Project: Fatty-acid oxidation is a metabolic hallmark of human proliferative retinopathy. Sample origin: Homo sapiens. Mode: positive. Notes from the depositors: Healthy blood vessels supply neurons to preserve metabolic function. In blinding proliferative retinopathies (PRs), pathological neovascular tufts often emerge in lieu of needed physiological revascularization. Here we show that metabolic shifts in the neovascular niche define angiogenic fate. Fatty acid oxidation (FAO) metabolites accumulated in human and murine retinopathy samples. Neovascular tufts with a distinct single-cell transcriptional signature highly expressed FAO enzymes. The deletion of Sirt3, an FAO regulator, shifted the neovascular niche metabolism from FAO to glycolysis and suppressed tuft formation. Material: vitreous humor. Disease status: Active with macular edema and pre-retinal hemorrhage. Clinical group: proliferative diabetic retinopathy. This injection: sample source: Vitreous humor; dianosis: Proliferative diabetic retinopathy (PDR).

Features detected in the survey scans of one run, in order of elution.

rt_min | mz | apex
1.73 | 740.275 | 1.2e5
1.73 | 125.132 | 1.0e5
1.73 | 465.357 | 1.0e5
1.73 | 149.230 | 9.6e4
1.73 | 437.362 | 9.6e4
1.73 | 425.362 | 8.6e4
1.73 | 539.430 | 7.9e4
1.74 | 489.211 | 8.5e5
1.74 | 343.154 | 5.4e5
1.74 | 287.221 | 4.8e5
1.74 | 283.263 | 4.0e5
1.74 | 289.237 | 3.6e5
1.74 | 301.141 | 3.6e5
1.74 | 353.138 | 2.9e5
1.74 | 418.095 | 2.5e5
1.74 | 297.279 | 2.4e5
1.74 | 361.237 | 2.2e5
1.74 | 309.279 | 2.2e5
1.74 | 546.233 | 2.1e5
1.74 | 294.206 | 2.0e5
1.74 | 379.320 | 1.7e5
1.74 | 293.175 | 1.7e5
1.74 | 505.183 | 1.6e5
1.74 | 351.289 | 1.5e5
1.74 | 317.115 | 1.3e5
1.74 | 407.352 | 1.3e5
1.74 | 267.268 | 1.3e5
1.74 | 353.305 | 1.2e5
1.74 | 197.190 | 1.2e5
1.74 | 393.372 | 9.6e4
1.74 | 405.336 | 7.7e4
1.75 | 311.294 | 6.3e5
1.75 | 327.078 | 3.9e5
1.75 | 156.138 | 2.7e5
1.75 | 397.331 | 2.3e5
1.75 | 337.273 | 2.0e5
1.75 | 528.223 | 1.4e5
1.75 | 243.195 | 1.4e5
1.75 | 265.253 | 1.4e5
1.75 | 409.331 | 1.2e5
1.75 | 441.321 | 1.1e5
1.75 | 297.058 | 1.0e5
1.75 | 207.211 | 1.0e5
1.75 | 339.232 | 8.2e4
1.75 | 324.217 | 7.4e4
1.75 | 383.315 | 7.2e4
1.76 | 321.166 | 1.2e6
1.76 | 116.053 | 1.1e6
1.76 | 446.238 | 6.0e5
1.76 | 504.280 | 5.0e5
1.76 | 268.082 | 4.9e5
1.76 | 339.289 | 2.9e5
1.76 | 309.242 | 2.6e5
1.76 | 277.180 | 2.1e5
1.76 | 273.185 | 2.0e5
1.76 | 307.263 | 1.9e5
1.76 | 88.021 | 1.8e5
1.76 | 562.322 | 1.7e5
1.76 | 553.389 | 1.5e5
1.76 | 518.259 | 1.4e5
1.76 | 381.300 | 1.2e5
1.76 | 349.273 | 9.6e4
1.76 | 576.301 | 7.8e4
1.76 | 105.070 | 7.2e4
1.77 | 578.259 | 6.0e5
1.77 | 378.212 | 5.4e5
1.77 | 255.232 | 4.5e5
1.77 | 151.148 | 3.4e5
1.77 | 271.227 | 2.6e5
1.77 | 221.117 | 2.6e5
1.77 | 734.276 | 2.6e5
1.77 | 425.144 | 2.5e5
1.77 | 305.247 | 1.6e5
1.77 | 327.253 | 1.6e5
1.77 | 314.269 | 1.5e5
1.77 | 273.221 | 1.4e5
1.77 | 211.206 | 1.2e5
1.77 | 369.300 | 1.1e5
1.77 | 335.258 | 1.1e5
1.77 | 344.279 | 9.6e4
1.77 | 514.192 | 9.1e4
1.77 | 526.431 | 8.3e4
1.78 | 281.102 | 6.4e5
1.78 | 149.060 | 6.2e5
1.78 | 253.216 | 4.6e5
1.78 | 307.227 | 3.6e5
1.78 | 137.132 | 3.6e5
1.78 | 267.232 | 3.3e5
1.78 | 583.215 | 2.2e5
1.78 | 183.174 | 1.9e5
1.78 | 325.273 | 1.7e5
1.78 | 367.284 | 1.7e5
1.78 | 365.305 | 1.4e5
1.78 | 366.373 | 1.3e5
1.78 | 411.310 | 1.2e5
1.78 | 395.315 | 1.1e5
1.78 | 257.211 | 1.1e5
1.78 | 179.179 | 1.0e5
1.78 | 686.265 | 9.7e4
1.78 | 393.300 | 8.8e4
